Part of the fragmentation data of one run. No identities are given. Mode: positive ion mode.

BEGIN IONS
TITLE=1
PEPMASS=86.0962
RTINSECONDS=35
86.0958 100
84.9600 16
END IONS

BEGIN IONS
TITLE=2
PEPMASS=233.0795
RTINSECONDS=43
233.0792 100
162.9690 38
84.9578 35
125.9871 25
190.9650 13
208.9833 12
160.9535 11
86.0960 9
181.0360 9
214.1376 9
116.9627 9
221.0839 8
225.0413 8
137.0586 8
144.9585 8
99.0457 8
145.0148 7
113.9654 7
158.9953 7
160.9127 7
165.0088 7
138.9536 6
END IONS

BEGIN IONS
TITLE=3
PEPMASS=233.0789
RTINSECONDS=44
233.0793 100
84.9597 26
144.9592 25
162.9686 16
193.0040 13
208.9764 12
137.0599 10
128.9862 10
211.0163 9
164.9651 9
125.9876 8
163.0293 8
86.0946 7
113.9637 7
162.0121 7
181.0381 7
217.0611 6
132.9588 6
163.1085 5
215.0223 5
216.1281 5
104.0425 5
END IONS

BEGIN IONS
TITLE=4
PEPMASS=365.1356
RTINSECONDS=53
365.1393 100
363.2409 11
303.1995 10
233.0776 9
243.1062 8
311.1440 8
195.0544 8
114.0552 8
104.9677 7
341.4008 7
199.9900 7
310.1611 7
188.0736 7
247.0225 7
85.0275 6
229.0580 6
166.9538 6
258.0434 6
124.0897 6
204.0657 6
310.9608 6
324.2029 6
END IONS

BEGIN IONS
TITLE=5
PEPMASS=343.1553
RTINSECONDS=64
163.0748 100
105.0329 33
120.0795 10
164.0794 10
236.9877 7
193.1965 7
166.0892 6
192.9595 6
174.8968 6
124.0646 6
153.1315 6
118.0855 5
231.0151 5
124.0381 5
285.2758 5
276.0648 5
338.8730 5
196.9946 4
147.0585 4
217.0279 4
313.0601 4
194.9915 4
END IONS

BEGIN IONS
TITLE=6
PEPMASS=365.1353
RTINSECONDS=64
365.1359 100
120.0789 19
311.1687 15
205.0044 12
309.0938 10
250.0439 9
154.9961 9
158.9249 8
153.0157 8
105.0333 7
148.0948 7
187.0841 7
298.9984 7
324.9985 7
300.0552 7
244.0038 6
186.9350 6
196.9448 6
129.0242 6
230.1004 6
338.2097 5
88.9273 4
END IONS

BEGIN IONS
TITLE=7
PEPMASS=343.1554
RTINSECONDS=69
163.0749 100
105.0334 72
120.0813 11
166.0886 10
265.0461 8
276.0598 8
141.0567 7
217.0032 7
167.0733 6
184.9420 6
241.0017 6
107.0840 6
227.0974 6
164.0807 6
128.0634 5
205.1570 5
285.0012 5
164.9422 5
298.0558 5
170.0884 5
211.0927 5
247.0040 5
END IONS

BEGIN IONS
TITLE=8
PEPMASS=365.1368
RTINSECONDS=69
365.1333 100
120.0825 17
350.1294 15
323.0918 14
129.0697 13
223.0569 12
223.0260 12
249.0672 12
243.1018 11
215.0179 11
165.0418 11
150.9497 10
143.0109 10
227.9947 10
339.2330 10
145.9556 10
199.1018 10
275.0553 10
146.9726 10
182.0578 10
188.0710 10
263.0838 10
END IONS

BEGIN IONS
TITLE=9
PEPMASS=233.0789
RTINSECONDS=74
233.0795 100
84.9605 17
163.0289 13
144.9559 12
162.9706 11
193.0021 10
143.9945 9
190.9669 9
174.1237 8
199.1477 8
100.0770 8
143.0578 8
151.0361 7
86.0982 7
105.0325 7
188.9823 7
153.0268 6
136.9504 6
156.1053 6
164.9792 6
202.9229 5
208.9753 5
END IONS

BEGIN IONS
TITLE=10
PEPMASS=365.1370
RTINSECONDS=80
365.1370 100
232.9267 8
113.9672 7
243.1042 6
292.0800 6
159.0294 5
217.0475 5
162.0746 5
136.0778 5
101.9887 5
147.0769 5
184.9032 5
203.0203 5
257.1109 5
215.0525 4
116.0701 4
254.9912 4
265.0455 4
337.1738 4
99.0446 4
150.9661 4
297.0405 4
END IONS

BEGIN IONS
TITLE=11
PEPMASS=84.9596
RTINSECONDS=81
84.9594 100
84.0435 11
END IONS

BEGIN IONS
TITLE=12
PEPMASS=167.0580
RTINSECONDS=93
167.0571 100
84.9597 98
110.0362 44
143.9950 39
120.0794 31
105.0336 29
149.0973 18
155.0298 16
111.0347 15
120.0256 14
162.0070 14
124.0872 13
82.0756 13
122.0906 11
120.9789 10
148.0528 10
107.0287 9
125.9854 9
88.9517 7
149.9908 7
149.0132 7
127.8852 5
END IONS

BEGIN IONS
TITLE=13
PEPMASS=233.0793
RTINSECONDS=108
233.0808 100
84.9600 32
162.9700 27
190.9610 10
180.9796 8
214.1081 8
215.0244 8
85.0325 6
100.9925 6
105.0465 6
118.9437 6
166.0403 6
125.9867 6
183.0202 5
102.0505 5
111.0804 5
145.0174 5
84.0465 5
157.9925 5
85.0647 4
193.0064 4
84.9322 4
END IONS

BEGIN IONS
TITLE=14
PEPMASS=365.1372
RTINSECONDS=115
365.1339 100
345.2245 10
243.1140 9
179.9984 8
136.9803 7
152.0722 6
177.0539 6
197.0087 6
339.2273 6
160.9875 5
249.0126 5
192.9365 5
207.0110 5
218.9909 5
236.7948 4
338.1595 4
176.9822 4
302.9525 4
263.0127 4
360.9786 4
139.0516 3
200.9696 2
END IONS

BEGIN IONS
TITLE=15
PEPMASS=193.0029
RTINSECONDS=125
84.9595 100
193.0024 100
128.9850 85
177.0115 62
121.0555 49
105.0347 46
98.9796 45
115.0407 40
167.0051 39
178.8702 39
114.9996 36
146.0191 35
125.0606 34
139.0388 33
168.9186 32
105.0682 31
110.9746 31
148.9947 31
165.0407 30
148.0136 29
130.9614 28
137.0006 28
END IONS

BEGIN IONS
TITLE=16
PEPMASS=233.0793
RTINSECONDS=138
233.0811 100
84.9592 48
143.9948 27
174.9932 25
105.0354 25
181.0347 21
118.9407 19
190.9614 18
116.9650 17
127.0085 14
100.9326 13
136.9496 12
126.9897 12
146.9942 12
193.0019 12
109.0643 11
186.0055 11
85.0853 11
144.9587 11
125.0025 11
177.9834 10
186.0922 9
END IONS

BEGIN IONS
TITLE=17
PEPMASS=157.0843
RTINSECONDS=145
157.0857 100
131.9728 19
79.0556 16
107.0190 15
97.9921 10
128.0629 10
148.0374 9
141.0971 9
143.0396 9
96.9717 8
93.0075 8
101.0240 7
125.0010 7
85.0624 6
133.9734 4
END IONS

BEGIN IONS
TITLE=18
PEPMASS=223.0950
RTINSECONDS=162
223.0961 100
136.1153 15
98.9763 13
105.0709 13
108.0831 12
159.9718 10
119.0870 10
133.0361 10
107.0890 9
148.0833 9
171.0421 8
163.1155 8
162.1291 8
204.1092 8
169.0791 8
86.0945 7
172.1470 7
126.0196 7
156.0572 7
168.0428 7
107.0492 7
125.1057 7
END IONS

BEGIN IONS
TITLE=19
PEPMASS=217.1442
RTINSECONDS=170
217.1464 100
85.0280 49
189.0881 38
129.0703 38
174.0663 34
181.0884 29
83.0852 28
183.1029 28
107.0880 26
162.1105 26
141.0542 24
123.0808 24
98.1047 22
109.0659 20
145.0640 20
151.0767 19
170.0730 19
181.1236 19
97.1021 18
195.1383 18
158.0644 18
119.0851 18
END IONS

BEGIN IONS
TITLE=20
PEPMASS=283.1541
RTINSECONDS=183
283.1541 100
269.1459 19
85.0651 16
101.0586 16
183.1026 15
163.1136 15
85.0277 13
159.1168 12
127.0740 12
86.0977 12
99.0485 11
109.0666 11
264.1637 10
141.0922 10
177.0949 10
119.0848 10
225.1111 10
121.0644 9
124.0869 9
227.1247 9
161.0972 9
165.0932 9
END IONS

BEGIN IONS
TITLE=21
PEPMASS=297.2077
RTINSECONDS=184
133.1026 100
99.0427 89
261.1840 66
201.1311 65
163.1135 55
107.0864 50
278.1765 49
295.1861 46
279.1987 45
109.0635 43
261.1544 43
81.0715 42
99.0787 42
125.0612 42
111.0772 41
162.0730 40
195.0994 39
121.0636 38
181.1222 38
183.1003 38
133.0638 38
93.0738 36
END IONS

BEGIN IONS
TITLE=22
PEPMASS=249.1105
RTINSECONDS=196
249.1121 100
167.0452 9
93.0698 8
168.0745 7
118.0679 7
145.1015 7
209.1584 7
116.9853 6
238.1197 6
156.1137 6
116.0292 6
175.0867 6
205.0625 6
153.0894 6
231.1435 5
239.1188 5
155.1105 5
99.0548 5
216.0988 5
97.0680 5
160.0736 5
133.1005 5
END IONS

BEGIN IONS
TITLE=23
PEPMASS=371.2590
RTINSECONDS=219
353.2484 100
371.2614 68
335.2372 66
354.2528 23
157.1030 20
317.2277 20
197.1339 18
169.1019 18
95.0850 15
183.1186 13
143.0861 13
131.0867 12
133.1013 12
107.0854 11
159.1179 11
155.0842 11
199.1493 11
175.1112 11
81.0690 10
93.0687 10
211.1461 10
336.2421 9
END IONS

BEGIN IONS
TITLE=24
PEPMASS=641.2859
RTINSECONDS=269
641.2873 100
245.0693 65
227.0591 48
227.1260 34
263.0804 29
209.0489 21
228.1297 13
301.1010 13
171.1027 13
319.1055 10
453.1798 9
639.3343 8
135.0796 8
471.1872 7
113.0607 7
283.0858 6
125.0965 6
333.2139 6
97.1005 6
121.0686 6
246.0722 5
638.3470 5
END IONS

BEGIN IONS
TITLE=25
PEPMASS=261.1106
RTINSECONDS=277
261.1085 100
236.1373 15
237.1115 15
205.0869 13
163.0281 13
185.0781 13
134.0989 12
248.0831 12
133.0497 11
225.1333 11
95.0472 11
169.0972 11
125.0963 10
149.1251 10
172.0778 9
202.1687 9
105.0329 9
244.1995 9
133.1006 8
206.1962 8
103.0308 8
149.0169 8
END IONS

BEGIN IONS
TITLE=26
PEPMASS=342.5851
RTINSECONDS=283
105.0334 100
149.0606 56
283.0280 30
106.0377 9
285.0289 7
239.0014 5
265.0192 5
212.9848 5
150.0625 4
77.0383 3
81.0342 3
END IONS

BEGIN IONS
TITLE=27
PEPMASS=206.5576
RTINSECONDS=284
105.0334 100
197.0130 49
160.9954 14
204.0609 14
106.0352 10
197.9854 10
179.0007 7
147.9837 6
194.9895 6
105.0080 6
117.0024 5
164.9973 5
77.0374 5
195.0519 5
81.0653 5
196.9177 4
147.1143 4
177.0017 4
166.9964 3
END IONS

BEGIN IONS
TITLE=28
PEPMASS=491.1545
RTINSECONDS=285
334.0975 100
105.0335 20
149.0599 18
335.1006 10
160.9913 8
179.0018 8
197.0130 6
215.0238 5
END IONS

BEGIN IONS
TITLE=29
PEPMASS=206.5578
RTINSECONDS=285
105.0332 100
197.0113 18
179.0027 15
106.0383 13
150.0789 10
160.9970 9
147.9866 8
180.0981 8
125.1015 8
165.9906 7
81.0322 6
204.0551 5
117.0018 5
169.1044 5
77.0390 4
78.0416 4
129.0683 4
162.9638 4
180.1565 4
188.0601 4
201.0445 4
END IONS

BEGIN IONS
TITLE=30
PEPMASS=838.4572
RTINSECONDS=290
838.4600 100
680.3676 12
566.2922 10
280.1162 7
681.3547 6
835.4612 6
618.3678 6
504.2922 5
835.5401 5
93.0704 4
113.0628 4
298.1241 4
463.2323 3
423.2411 3
337.1050 3
663.3616 3
194.0793 3
525.5290 3
192.8843 3
567.2992 3
206.1163 3
834.5234 2
END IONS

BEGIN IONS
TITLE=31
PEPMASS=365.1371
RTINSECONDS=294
365.1387 100
209.1182 22
347.2216 14
95.0795 13
109.1042 12
131.0865 12
353.1719 12
269.0857 11
93.0692 11
129.0670 10
236.1288 10
281.1373 10
143.0840 10
225.7628 10
319.7064 9
269.1727 9
363.2557 9
215.1479 9
151.0551 9
202.0201 8
244.0339 8
331.1876 8
END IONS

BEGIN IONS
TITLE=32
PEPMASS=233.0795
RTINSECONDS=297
233.0817 100
102.0266 21
142.0730 15
109.0964 14
95.0844 13
98.9700 13
110.9736 13
161.9894 13
168.0556 13
174.9946 13
187.0674 13
201.1278 13
196.0802 13
200.1021 13
158.1190 12
205.1612 12
215.1079 11
145.0874 11
135.0762 10
139.0065 8
197.0137 8
127.1082 8
END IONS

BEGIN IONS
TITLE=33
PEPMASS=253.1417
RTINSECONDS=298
253.1439 100
83.0849 21
81.0673 19
125.0922 11
109.1027 11
191.1865 11
200.0772 11
141.1230 10
219.2116 10
83.0498 9
209.1154 9
153.1273 9
105.0330 6
105.0702 6
181.9069 6
END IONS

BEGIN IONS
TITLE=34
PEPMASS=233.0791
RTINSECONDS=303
233.0768 100
179.0006 14
213.1107 13
153.9594 13
163.0741 10
184.0226 10
215.0249 9
79.0545 8
91.0508 8
139.0749 8
200.1150 8
165.0210 6
224.0284 6
164.9784 6
227.0638 6
119.0505 5
105.0309 4
END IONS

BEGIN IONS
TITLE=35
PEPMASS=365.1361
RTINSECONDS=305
365.1392 100
346.2447 8
127.0776 7
247.0971 7
363.2036 6
165.0929 5
289.1555 5
135.0264 5
265.1742 5
146.9788 5
251.1648 5
107.0472 5
200.0686 5
315.1631 5
105.0334 5
79.0522 4
149.0576 4
179.0050 4
348.2225 4
157.1002 4
165.0212 4
237.9824 4
END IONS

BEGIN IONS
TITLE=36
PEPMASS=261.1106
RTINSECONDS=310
261.1117 100
127.1083 15
193.0033 14
135.9425 13
185.9726 11
162.9884 11
93.0698 11
113.0950 11
130.9984 11
112.9907 9
159.1150 9
213.9854 9
204.0896 9
109.0975 7
167.0324 5
END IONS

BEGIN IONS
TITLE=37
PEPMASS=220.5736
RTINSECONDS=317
105.0331 100
197.0128 43
215.0276 41
160.9901 30
179.0005 30
146.0212 15
149.9857 12
193.9790 10
78.0414 10
107.0390 9
209.0575 9
147.9833 8
194.9748 8
200.9904 8
219.0288 8
106.0360 8
164.9656 8
82.0356 7
123.1233 7
136.9726 7
161.0943 7
181.0528 6
END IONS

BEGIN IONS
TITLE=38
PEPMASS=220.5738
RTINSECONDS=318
105.0328 100
179.0010 33
215.0278 15
160.9929 14
216.0457 14
135.0422 13
119.0521 12
124.1135 12
195.9729 11
131.0106 11
163.0404 11
182.9562 11
204.1792 11
95.0853 11
147.1197 10
161.0899 10
139.1129 10
172.9888 10
81.0354 9
106.0358 9
135.1190 9
179.9706 9
END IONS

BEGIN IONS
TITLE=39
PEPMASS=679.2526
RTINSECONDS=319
337.1069 100
365.1385 57
338.1091 22
366.1429 14
149.0607 4
677.3985 3
END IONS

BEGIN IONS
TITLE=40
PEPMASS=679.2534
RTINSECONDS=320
337.1056 100
365.1356 59
366.1409 16
338.1116 16
676.4151 11
133.0852 8
221.1374 8
89.0623 8
339.1162 7
233.1592 7
278.1396 6
660.4088 6
335.2241 5
385.2561 5
191.0910 5
360.2098 5
665.4104 5
677.3527 5
677.4136 5
201.1377 5
245.1540 5
187.0487 4
END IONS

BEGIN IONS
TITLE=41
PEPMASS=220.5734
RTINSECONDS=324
105.0326 100
197.0139 17
160.9907 16
215.0204 12
179.0012 11
147.9838 11
106.0353 8
197.0799 5
209.0674 5
218.0726 5
162.1002 5
161.0944 4
216.0284 4
156.9915 4
203.1141 4
81.0685 3
77.0392 3
170.9982 3
186.8523 3
194.9714 3
134.1035 3
END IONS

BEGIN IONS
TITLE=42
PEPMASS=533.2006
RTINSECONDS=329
362.1284 100
105.0332 41
163.0758 37
301.1104 26
503.1381 14
363.1318 10
179.0010 10
160.9910 10
197.0133 9
399.1114 6
215.0219 5
521.1519 5
149.0602 5
504.1389 4
164.0795 4
END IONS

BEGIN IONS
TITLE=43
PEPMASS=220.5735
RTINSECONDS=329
105.0335 100
197.0106 32
163.0756 24
160.9899 21
77.0368 10
106.0368 9
215.0218 7
99.0785 7
212.9847 6
209.0672 6
163.1171 4
173.0471 4
128.9633 4
194.9726 4
116.9831 4
209.0244 4
126.9814 4
81.0328 4
218.0690 4
90.9507 4
95.0855 4
166.9825 4
END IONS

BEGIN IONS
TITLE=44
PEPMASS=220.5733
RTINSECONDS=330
105.0335 100
163.0764 24
215.0231 12
197.0168 11
179.0061 8
106.0361 8
160.9916 7
77.0373 6
218.0735 5
164.0826 5
81.0322 4
200.0638 4
212.9827 4
198.0154 4
209.0660 3
END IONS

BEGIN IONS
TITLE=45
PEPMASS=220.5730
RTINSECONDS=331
105.0332 100
163.0746 24
197.0119 21
215.0231 16
179.0059 9
160.9911 8
209.0672 6
106.0357 6
218.0726 5
123.1171 4
77.0351 4
END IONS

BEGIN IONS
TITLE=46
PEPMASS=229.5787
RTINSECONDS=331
105.0331 100
160.9924 30
197.0123 25
215.0233 24
209.0656 16
179.0013 11
106.0359 10
218.0708 10
147.9854 9
163.0786 7
77.0376 7
178.0594 5
214.8272 4
149.0113 4
154.1003 4
189.1144 4
214.9919 4
183.0062 4
196.1185 4
81.0703 4
181.0202 4
169.9883 4
END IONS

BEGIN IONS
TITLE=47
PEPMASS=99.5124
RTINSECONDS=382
88.0043 100
97.0093 67
83.9967 48
78.9975 29
87.0032 22
98.0019 21
76.9295 14
89.0010 12
90.9470 12
79.9984 12
END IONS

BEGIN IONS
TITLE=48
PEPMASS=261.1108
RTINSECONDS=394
261.1121 100
229.1265 14
217.9586 13
222.9742 12
223.0586 11
105.0704 10
81.0723 9
83.0492 9
131.9710 7
135.0136 7
220.8851 7
175.0918 5
END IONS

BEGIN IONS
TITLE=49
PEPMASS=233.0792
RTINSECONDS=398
233.0789 100
190.0052 35
231.0963 17
91.0568 16
194.1237 15
169.9740 13
154.0781 12
160.0850 12
127.9725 10
115.9630 10
81.0713 10
152.9314 10
128.9463 9
140.9685 8
162.9560 7
211.0110 7
226.1706 7
204.1390 7
105.0326 4
END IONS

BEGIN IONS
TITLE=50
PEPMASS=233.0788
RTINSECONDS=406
233.0778 100
203.1400 21
209.0640 18
117.9609 13
116.9885 13
108.9795 12
93.9565 11
80.0581 10
151.9757 7
188.0832 4
END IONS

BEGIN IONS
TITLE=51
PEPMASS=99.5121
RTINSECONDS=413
97.0102 100
78.9986 63
89.0017 47
88.0041 43
98.0024 30
79.9979 9
END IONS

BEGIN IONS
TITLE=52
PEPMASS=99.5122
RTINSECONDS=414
97.0082 100
89.0021 32
98.0023 20
83.9947 15
79.9943 8
END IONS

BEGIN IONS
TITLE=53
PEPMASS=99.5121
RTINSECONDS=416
97.0090 100
88.0049 73
78.9997 58
98.0077 53
89.0039 35
96.0310 27
83.9400 19
87.0024 17
79.9905 6
88.0649 5
END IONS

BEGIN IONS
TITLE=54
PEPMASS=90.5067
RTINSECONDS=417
88.0051 100
78.9982 28
END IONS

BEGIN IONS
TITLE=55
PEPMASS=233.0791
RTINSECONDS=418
233.0784 100
128.0638 15
155.0768 12
190.0081 12
193.8568 12
217.0727 11
105.0366 11
214.1206 11
221.1503 10
78.9308 9
173.1168 9
160.9873 9
131.0002 8
117.9506 7
135.9833 6
END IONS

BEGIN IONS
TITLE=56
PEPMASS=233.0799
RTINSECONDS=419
233.0817 100
221.1524 20
220.0808 13
142.1015 12
231.1415 12
125.0970 12
220.7794 11
152.9460 11
210.9854 11
221.8874 10
84.9599 10
222.0496 10
105.0314 9
131.0009 8
163.0648 7
223.0093 6
134.9323 6
190.9817 4
END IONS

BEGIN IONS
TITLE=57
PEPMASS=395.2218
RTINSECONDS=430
367.2012 100
349.1888 66
368.2088 36
369.1945 29
170.9944 28
184.9852 27
157.0130 26
176.9843 26
331.1779 25
145.0004 25
174.9883 23
147.0078 22
116.9875 22
309.1355 22
195.0694 21
191.0042 20
118.9681 19
140.9876 19
332.1671 19
131.0022 18
158.9939 18
172.9899 18
END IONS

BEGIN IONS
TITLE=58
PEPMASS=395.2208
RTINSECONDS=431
367.1972 100
349.1884 82
331.1791 53
313.1660 42
174.9918 34
189.0073 25
116.9719 23
351.1837 22
145.0174 18
157.0116 17
131.0011 17
181.0569 15
177.0059 15
176.9877 15
140.9819 15
209.0898 14
372.2022 14
333.1795 14
184.9880 13
369.1941 13
332.1858 13
118.9685 12
END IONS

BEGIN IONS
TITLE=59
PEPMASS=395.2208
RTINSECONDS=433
367.2012 100
349.1893 89
331.1797 55
140.9827 28
184.9881 27
173.0118 27
116.9828 24
313.1702 24
131.0007 22
189.0063 22
174.9889 20
176.9856 20
352.1840 19
369.1993 17
199.0247 17
333.1755 16
190.9996 16
368.2020 16
142.9988 15
177.0066 15
167.0101 14
126.9654 14
END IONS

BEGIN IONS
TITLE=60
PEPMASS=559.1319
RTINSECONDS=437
559.1320 100
227.0438 11
223.0660 10
373.0966 10
225.0563 10
357.0621 9
356.0691 9
224.0629 7
374.0869 7
155.0644 6
213.1736 6
99.0503 6
147.9672 6
241.0817 5
145.1017 5
557.3626 5
281.0493 5
313.2708 5
134.0663 5
207.0400 5
250.9732 5
303.0547 5
END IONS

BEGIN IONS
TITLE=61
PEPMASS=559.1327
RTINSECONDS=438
559.1307 100
266.9967 15
107.0848 14
268.9925 12
355.0692 12
284.0409 9
357.0663 9
253.1044 8
557.3906 8
237.1563 7
179.0081 7
177.0891 7
287.0105 7
209.0340 7
99.0856 7
119.0863 7
149.0942 7
251.9685 7
269.9909 7
361.9874 7
140.9833 6
297.1006 6
END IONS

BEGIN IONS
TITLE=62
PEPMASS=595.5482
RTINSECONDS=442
595.5463 100
117.0738 10
77.0044 9
577.5234 7
75.0269 6
95.0849 5
159.0836 5
256.1547 5
338.1107 5
97.1015 5
136.0584 5
153.0927 4
370.3221 4
140.1019 4
233.1120 4
548.9099 4
123.1178 4
124.9706 4
130.0628 4
270.0181 4
178.9962 4
111.0803 4
END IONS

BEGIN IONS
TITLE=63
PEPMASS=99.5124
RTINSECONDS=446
97.0095 100
88.0038 41
98.0059 33
78.9980 22
89.0011 12
87.0054 11
83.9965 10
97.0648 9
END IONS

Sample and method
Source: Homo sapiens
Acquired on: maXis
Extract: ethanol extraction
Clinical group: rotavirus vaccine responder
Recent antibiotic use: Never
Material: stool
Title: CMI - UVA Fecal Metabolomics 10.11.2018
